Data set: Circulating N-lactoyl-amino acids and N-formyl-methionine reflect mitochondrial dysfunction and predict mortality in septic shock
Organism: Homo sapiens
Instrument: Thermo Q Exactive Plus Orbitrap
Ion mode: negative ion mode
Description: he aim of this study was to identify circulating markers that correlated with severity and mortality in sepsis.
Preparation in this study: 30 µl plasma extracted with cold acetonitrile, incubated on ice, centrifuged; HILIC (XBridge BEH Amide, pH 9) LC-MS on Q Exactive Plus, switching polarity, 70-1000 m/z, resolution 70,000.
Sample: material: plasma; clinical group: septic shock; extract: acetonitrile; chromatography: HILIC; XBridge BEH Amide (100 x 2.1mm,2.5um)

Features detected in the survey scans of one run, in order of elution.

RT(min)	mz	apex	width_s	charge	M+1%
6.45	392.938	6.7e4	9	-	-
6.45	191.056	6.6e4	15	-	-
6.45	474.941	6.1e4	11	-	-
6.45	598.955	5.6e4	7	-	-
6.45	220.945	5.4e4	10	-	-
6.45	325.114	5.1e4	5	-	-
6.45	556.944	5.0e4	6	-	-
6.45	458.910	3.8e4	6	-	-
6.45	412.167	3.6e4	5	-	-
6.45	680.958	3.6e4	5	-	-
6.45	156.998	3.4e4	16	-	-
6.45	507.215	3.2e4	7	-	-
6.45	384.951	3.1e4	5	-	-
6.48	185.076	4.3e5	11	-	-
6.48	416.145	2.6e5	9	-	-
6.48	229.093	1.8e5	12	-	-
6.48	285.989	1.6e5	10	-	-
6.48	111.020	1.3e5	23	-	-
6.48	90.019	1.0e5	195	-	-
6.48	262.955	7.3e4	12	-	-
6.48	87.020	7.2e4	21	-	-
6.48	335.139	6.3e4	9	-	-
6.48	232.979	5.7e4	6	-	-
6.48	162.960	5.3e4	12	-	-
6.48	171.041	5.0e4	12	-	-
6.48	622.916	3.8e4	5	-	-
6.48	295.807	3.0e4	14	-	-
6.48	360.990	2.9e4	5	-	-
6.50	172.958	7.6e5	9	-	-
6.50	173.957	8.6e4	7	-	-
6.50	134.047	8.6e4	22	-	-
6.50	112.040	5.8e4	22	-	-
6.50	146.966	5.3e4	7	-	-
6.50	302.948	5.1e4	7	-	-
6.50	365.988	5.0e4	9	-	-
6.50	242.052	4.6e4	7	-	-
6.50	130.087	3.1e4	15	-	-
6.52	344.006	3.3e5	7	-	-
6.52	274.105	2.1e5	6	-	-
6.52	404.944	6.8e4	9	-	-
6.52	112.015	4.2e4	20	-	-
6.52	105.047	3.9e4	15	-	-
6.54	149.009	4.7e5	5	-	-
6.54	190.036	4.1e5	5	-	-
6.54	282.948	3.7e5	9	-	-
6.54	342.998	2.3e5	5	-	-
6.54	91.030	2.0e5	15	-	-
6.54	79.957	1.9e5	4	-	-
6.54	135.018	6.3e4	11	-	-
6.54	224.906	5.5e4	7	-	-
6.54	566.811	5.4e4	6	-	-
6.54	138.037	3.8e4	10	-	-
6.56	178.963	6.8e5	7	-	-
6.56	238.891	6.2e5	6	-	-
6.56	260.873	5.9e5	6	-	-
6.56	97.960	5.5e5	5	-	-
6.56	336.859	5.0e5	5	-	-
6.56	88.988	3.7e5	6	-	-
6.56	358.841	3.1e5	6	-	-
6.56	114.933	3.0e5	5	-	-
6.56	342.876	2.5e5	7	-	-
6.56	402.805	2.4e5	6	-	-
6.56	380.823	2.3e5	6	-	-
6.56	218.905	2.0e5	5	-	-
6.56	230.031	1.6e5	4	-	-
6.56	478.790	1.6e5	4	-	-
6.56	544.736	1.5e5	6	-	-
6.56	484.808	1.4e5	6	-	-
6.56	522.754	1.4e5	5	-	-
6.56	120.938	1.3e5	6	-	-
6.56	411.020	1.2e5	6	-	-
6.56	136.953	9.3e4	5	-	-
6.56	424.880	9.0e4	7	-	-
6.56	134.916	8.3e4	6	-	-
6.56	92.026	8.1e4	23	-	-
6.56	180.943	7.8e4	6	-	-
6.56	240.887	7.1e4	5	-	-
6.56	142.051	7.0e4	7	-	-
6.56	276.847	6.3e4	6	-	-
6.56	433.002	6.1e4	7	-	-
6.56	138.020	5.7e4	20	-	-
6.56	254.865	5.3e4	5	-	-
6.56	95.952	5.2e4	6	-	-
6.56	632.205	4.2e4	6	-	-
6.56	135.045	3.8e4	18	-	-
6.56	448.841	3.4e4	6	-	-
6.56	552.951	3.0e4	5	-	-
6.58	129.019	1.0e6	10	-	-
6.58	143.915	8.3e4	9	-	-
6.58	382.869	7.8e4	7	-	-
6.58	272.883	7.0e4	9	-	-
6.58	134.895	6.6e4	6	-	-
6.58	227.104	6.4e4	9	-	-
6.58	262.869	6.0e4	5	-	-
6.58	418.779	5.7e4	5	-	-
6.58	99.926	4.7e4	7	-	-
6.58	464.872	4.4e4	6	-	-
6.58	82.954	3.6e4	15	-	-
6.58	94.005	3.3e4	15	-	-
6.58	123.056	3.2e4	20	-	-
